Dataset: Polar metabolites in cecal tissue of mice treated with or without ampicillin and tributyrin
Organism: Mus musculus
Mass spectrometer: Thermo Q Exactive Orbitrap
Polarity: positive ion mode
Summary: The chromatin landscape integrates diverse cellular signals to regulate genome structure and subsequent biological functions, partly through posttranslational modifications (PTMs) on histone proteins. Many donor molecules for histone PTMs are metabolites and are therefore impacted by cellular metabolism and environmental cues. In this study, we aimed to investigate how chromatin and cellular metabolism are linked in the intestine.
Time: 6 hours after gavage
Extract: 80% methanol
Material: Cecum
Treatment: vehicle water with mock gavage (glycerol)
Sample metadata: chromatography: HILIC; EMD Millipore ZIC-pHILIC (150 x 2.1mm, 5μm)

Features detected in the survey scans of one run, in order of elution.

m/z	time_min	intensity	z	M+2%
512.174	10.26	6.5e4	1	-
129.102	10.28	1.9e5	-	-
264.144	10.28	1.6e5	-	-
188.128	10.28	1.4e5	-	-
205.101	10.28	9.4e4	-	-
134.027	10.28	8.0e4	-	-
185.128	10.28	6.2e4	-	-
104.107	10.31	3.5e5	-	-
204.134	10.31	1.3e5	-	-
152.038	10.31	9.9e4	-	-
236.149	10.31	5.0e4	-	-
152.107	10.31	4.6e4	-	-
509.161	10.32	5.1e5	1	5
477.163	10.32	3.2e5	1	3
525.135	10.32	8.5e4	1	10
100.076	10.35	5.4e5	-	-
113.047	10.35	1.1e5	-	-
245.090	10.35	8.4e4	-	-
128.107	10.35	5.5e4	-	-
277.199	10.38	8.7e4	-	-
188.092	10.38	6.9e4	-	-
125.107	10.38	5.9e4	-	-
201.160	10.38	5.8e4	-	-
178.107	10.38	4.9e4	-	-
226.107	10.38	4.6e4	-	-
488.102	10.38	4.6e4	1	-
133.061	10.41	9.3e4	-	-
219.134	10.41	8.7e4	-	-
200.103	10.41	5.1e4	-	-
466.120	10.42	9.2e4	1	-
444.138	10.42	8.9e4	1	-
149.082	10.44	2.9e5	-	-
395.142	10.44	1.8e5	-	-
158.165	10.44	9.4e4	-	-
154.097	10.44	7.3e4	-	-
145.097	10.44	6.6e4	-	-
173.165	10.44	5.5e4	-	-
139.087	10.44	4.8e4	-	-
98.984	10.47	4.3e5	-	-
126.055	10.47	1.3e5	-	-
